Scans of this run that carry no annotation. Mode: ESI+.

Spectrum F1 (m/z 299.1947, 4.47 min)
strong (>30%): 257.247 266.246
medium (5-30%): 95.091 147.097 191.003 234.216 236.235 258.246 284.252 299.192

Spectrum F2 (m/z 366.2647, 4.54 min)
strong (>30%): 123.044 131.083 131.128 133.100 158.043 243.095 267.174 276.238 321.133 348.244

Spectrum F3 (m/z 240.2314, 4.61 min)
strong (>30%): 240.231
medium (5-30%): 105.033 163.073
weak (<5%): 95.085 106.038 141.048 141.871 163.135 181.125 208.095

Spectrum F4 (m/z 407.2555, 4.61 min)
strong (>30%): 407.254
medium (5-30%): 81.910 121.038 139.054 142.006 193.180 230.052 254.143 333.241 386.411

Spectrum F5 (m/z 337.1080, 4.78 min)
strong (>30%): 337.105
medium (5-30%): 128.062 181.050 209.189 237.086 239.960 277.217 335.174 335.201 335.225

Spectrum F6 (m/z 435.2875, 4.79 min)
strong (>30%): 435.281
medium (5-30%): 95.061 120.958 135.087 179.097 246.134 250.942 265.036 433.154 433.261

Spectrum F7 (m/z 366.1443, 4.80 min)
strong (>30%): 366.140
medium (5-30%): 138.964 139.988 168.065 187.119 189.123 229.142 266.174 329.206 333.168

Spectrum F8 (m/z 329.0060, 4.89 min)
strong (>30%): 98.982 174.990
medium (5-30%): 105.035 147.078 149.059 176.989 250.994 252.997 286.283 327.189

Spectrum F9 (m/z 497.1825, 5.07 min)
strong (>30%): 497.175
medium (5-30%): 147.112 185.160 193.155 259.156 326.122 337.107 338.144 450.256 486.229

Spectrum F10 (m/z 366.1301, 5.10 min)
strong (>30%): 105.070 119.085 159.095 193.053 243.124 268.169 277.217 288.272 348.249 364.208

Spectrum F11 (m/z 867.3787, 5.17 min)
strong (>30%): 453.165
medium (5-30%): 451.307 454.169 455.168
weak (<5%): 205.123 373.231 415.210

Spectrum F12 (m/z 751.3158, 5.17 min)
strong (>30%): 437.191
medium (5-30%): 125.093 167.113 291.003 337.195 375.241 395.108 416.212 438.194 439.195

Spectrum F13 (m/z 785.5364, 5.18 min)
strong (>30%): 268.262 371.326
medium (5-30%): 269.265 372.329

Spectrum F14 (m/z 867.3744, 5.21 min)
strong (>30%): 453.164
medium (5-30%): 125.062 308.002 351.184 454.169 454.251 455.166 537.500 655.297 848.537

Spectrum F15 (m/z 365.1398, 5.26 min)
strong (>30%): 117.065 165.124 179.145 201.141 248.207 265.097 286.284 346.205 349.249 363.212

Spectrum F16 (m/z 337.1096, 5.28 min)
strong (>30%): 192.981 211.100 236.007 297.140 301.225 335.130 335.212

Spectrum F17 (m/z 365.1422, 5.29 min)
strong (>30%): 203.174 207.172 214.103 225.062 236.016 243.099 276.212 280.191 363.190 363.219

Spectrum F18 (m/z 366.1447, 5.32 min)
strong (>30%): 123.078 133.121 201.125 214.869 219.136 229.067 273.230 305.203 317.063 357.171

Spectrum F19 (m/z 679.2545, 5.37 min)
strong (>30%): 337.104 365.135
medium (5-30%): 177.117 227.130 338.103 363.183 366.137 367.208 407.956 635.814

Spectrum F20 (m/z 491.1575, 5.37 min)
strong (>30%): 334.095
medium (5-30%): 105.033 149.059 267.051 335.099 371.078 475.104 476.115
weak (<5%): 389.087

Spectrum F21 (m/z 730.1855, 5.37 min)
strong (>30%): 416.065 417.070 434.075
medium (5-30%): 149.057 150.063 179.003 215.024 413.277 418.067 435.073

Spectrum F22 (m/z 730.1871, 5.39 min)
strong (>30%): 149.059 416.061 417.065 434.074
medium (5-30%): 105.032 150.061 163.069 215.023 337.107 435.081

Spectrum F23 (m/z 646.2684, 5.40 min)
strong (>30%): 149.059 337.103
medium (5-30%): 150.061 315.121
weak (<5%): 105.033 332.147

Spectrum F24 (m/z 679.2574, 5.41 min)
strong (>30%): 337.104 365.133
medium (5-30%): 149.059 209.152 231.181 338.106 339.117 366.139 471.200 482.715

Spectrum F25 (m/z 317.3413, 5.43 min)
strong (>30%): 105.032 149.059
medium (5-30%): 106.036 150.063

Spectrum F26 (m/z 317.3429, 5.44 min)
strong (>30%): 149.059
medium (5-30%): 105.032 106.036 150.060
weak (<5%): 202.062 264.173 294.220

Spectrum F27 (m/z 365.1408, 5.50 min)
strong (>30%): 151.097 166.094 198.091 209.154 211.068 213.132 301.135 323.158 362.223 363.170

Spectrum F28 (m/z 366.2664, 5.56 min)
strong (>30%): 109.063 130.049 147.077 154.060 246.190 254.140 311.210 341.134 348.248 359.140

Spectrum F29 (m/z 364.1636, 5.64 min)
strong (>30%): 105.033 105.070 148.093 154.099 213.150 214.147 251.242 285.289 305.147 362.229

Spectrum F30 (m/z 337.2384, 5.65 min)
strong (>30%): 155.063 180.093 217.997 229.197 313.920 317.215 325.144 335.222

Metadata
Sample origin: Homo sapiens
MS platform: maXis
Study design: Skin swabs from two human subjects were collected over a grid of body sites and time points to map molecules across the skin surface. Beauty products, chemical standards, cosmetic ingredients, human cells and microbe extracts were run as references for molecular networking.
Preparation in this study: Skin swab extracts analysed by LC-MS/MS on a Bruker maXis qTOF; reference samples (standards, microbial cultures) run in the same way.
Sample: material: skin swab
Title: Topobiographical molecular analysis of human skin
